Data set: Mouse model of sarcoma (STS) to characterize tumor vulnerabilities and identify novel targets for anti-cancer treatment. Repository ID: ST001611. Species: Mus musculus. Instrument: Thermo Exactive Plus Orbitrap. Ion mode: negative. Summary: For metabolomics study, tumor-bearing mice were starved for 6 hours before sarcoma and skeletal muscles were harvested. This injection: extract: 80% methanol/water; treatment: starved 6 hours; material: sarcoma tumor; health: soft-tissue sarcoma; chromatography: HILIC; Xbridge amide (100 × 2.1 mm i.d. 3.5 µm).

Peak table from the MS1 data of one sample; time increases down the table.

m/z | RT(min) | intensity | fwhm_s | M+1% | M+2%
247.047 | 7.75 | 1.5e5 | 7 | - | -
461.012 | 7.75 | 1.4e5 | 5 | - | -
284.978 | 7.75 | 1.3e5 | 5 | - | -
361.019 | 7.75 | 1.1e5 | 6 | - | -
915.833 | 7.77 | 3.0e5 | 5 | - | -
304.061 | 7.77 | 2.5e5 | 7 | - | -
258.038 | 7.77 | 2.5e5 | 8 | - | -
899.287 | 7.77 | 2.3e5 | 5 | - | -
964.823 | 7.77 | 2.3e5 | 5 | - | -
229.036 | 7.77 | 1.7e5 | 5 | - | -
165.040 | 7.77 | 1.2e5 | 9 | - | -
610.140 | 7.77 | 1.2e5 | 5 | - | -
191.067 | 7.77 | 1.1e5 | 6 | - | -
262.129 | 7.77 | 1.1e5 | 5 | - | -
419.065 | 7.77 | 1.1e5 | 6 | - | -
217.012 | 7.77 | 9.7e4 | 6 | - | -
314.989 | 7.77 | 7.7e4 | 5 | - | -
290.967 | 7.77 | 6.6e4 | 10 | - | -
347.986 | 7.77 | 6.0e4 | 6 | - | -
265.995 | 7.77 | 5.6e4 | 8 | - | -
289.033 | 7.78 | 3.0e5 | 6 | - | -
217.083 | 7.78 | 3.0e5 | 6 | - | -
320.056 | 7.78 | 2.5e5 | 7 | - | -
260.089 | 7.78 | 2.5e5 | 6 | - | -
243.099 | 7.78 | 2.3e5 | 5 | - | -
275.017 | 7.78 | 2.2e5 | 9 | - | -
688.165 | 7.78 | 2.0e5 | 6 | - | -
171.041 | 7.78 | 1.6e5 | 5 | - | -
453.114 | 7.78 | 1.6e5 | 5 | - | -
189.088 | 7.78 | 1.2e5 | 5 | - | -
638.033 | 7.78 | 1.2e5 | 5 | - | -
460.028 | 7.78 | 1.0e5 | 7 | - | -
347.998 | 7.78 | 7.3e4 | 6 | - | -
557.092 | 7.78 | 6.2e4 | 5 | - | -
187.109 | 7.78 | 5.3e4 | 6 | - | -
219.062 | 7.80 | 3.0e5 | 5 | - | -
783.305 | 7.80 | 2.9e5 | 5 | - | -
652.233 | 7.80 | 2.7e5 | 5 | - | -
881.283 | 7.80 | 2.4e5 | 3 | - | -
914.374 | 7.80 | 2.0e5 | 5 | - | -
212.065 | 7.80 | 2.0e5 | 9 | - | -
487.121 | 7.80 | 1.8e5 | 5 | - | -
454.029 | 7.80 | 1.8e5 | 5 | - | -
891.153 | 7.80 | 1.5e5 | 5 | - | -
288.051 | 7.80 | 1.1e5 | 7 | - | -
508.145 | 7.80 | 8.7e4 | 5 | - | -
319.044 | 7.80 | 6.6e4 | 5 | - | -
551.196 | 7.82 | 3.0e5 | 5 | - | -
848.190 | 7.82 | 2.7e5 | 5 | - | -
815.096 | 7.82 | 1.4e5 | 5 | - | -
290.100 | 7.82 | 1.3e5 | 6 | - | -
523.999 | 7.82 | 1.0e5 | 7 | - | -
375.085 | 7.82 | 9.9e4 | 7 | - | -
367.065 | 7.82 | 7.3e4 | 5 | - | -
858.061 | 7.82 | 6.4e4 | 5 | - | -
477.042 | 7.82 | 3.1e4 | 5 | - | -
738.142 | 7.84 | 2.4e5 | 5 | - | -
547.120 | 7.84 | 2.3e5 | 6 | - | -
428.027 | 7.84 | 1.9e5 | 9 | - | -
585.078 | 7.84 | 1.9e5 | 6 | - | -
618.172 | 7.84 | 1.8e5 | 5 | - | -
684.026 | 7.84 | 1.2e5 | 5 | - | -
459.031 | 7.84 | 1.1e5 | 6 | - | -
582.075 | 7.84 | 1.1e5 | 5 | - | -
489.042 | 7.84 | 1.1e5 | 7 | - | -
228.064 | 7.84 | 8.9e4 | 6 | - | -
566.107 | 7.84 | 8.8e4 | 5 | - | -
402.011 | 7.84 | 8.5e4 | 8 | - | -
109.977 | 7.84 | 7.0e4 | 5 | - | -
394.955 | 7.84 | 6.4e4 | 7 | - | -
279.155 | 7.84 | 5.3e4 | 5 | - | -
284.267 | 7.84 | 5.3e4 | 7 | - | -
169.994 | 7.84 | 2.6e4 | 6 | - | -
415.005 | 7.86 | 2.9e5 | 5 | - | -
216.028 | 7.86 | 2.4e5 | 7 | - | -
779.087 | 7.86 | 2.4e5 | 5 | - | -
487.100 | 7.86 | 2.3e5 | 6 | - | -
606.087 | 7.86 | 2.1e5 | 7 | - | -
235.130 | 7.86 | 2.1e5 | 5 | - | -
218.947 | 7.86 | 2.0e5 | 7 | - | -
622.154 | 7.86 | 2.0e5 | 6 | - | -
517.036 | 7.86 | 1.8e5 | 5 | - | -
227.076 | 7.86 | 1.8e5 | 6 | - | -
476.958 | 7.86 | 1.6e5 | 7 | - | -
341.026 | 7.86 | 1.6e5 | 6 | - | -
639.015 | 7.86 | 1.4e5 | 3 | - | -
686.055 | 7.86 | 1.3e5 | 6 | - | -
399.010 | 7.86 | 1.3e5 | 5 | - | -
441.033 | 7.86 | 1.2e5 | 7 | - | -
493.191 | 7.86 | 8.3e4 | 5 | - | -
236.948 | 7.86 | 7.1e4 | 7 | - | -
583.059 | 7.86 | 4.9e4 | 5 | - | -
461.252 | 7.86 | 4.6e4 | 7 | - | -
269.970 | 7.86 | 4.5e4 | 5 | - | -
271.103 | 7.86 | 4.5e4 | 10 | - | -
458.012 | 7.86 | 3.8e4 | 8 | - | -
393.045 | 7.86 | 2.4e4 | 5 | - | -
143.035 | 7.86 | 1.6e4 | 6 | - | -
136.964 | 7.88 | 2.9e5 | 8 | - | -
173.009 | 7.88 | 2.5e5 | 8 | - | -
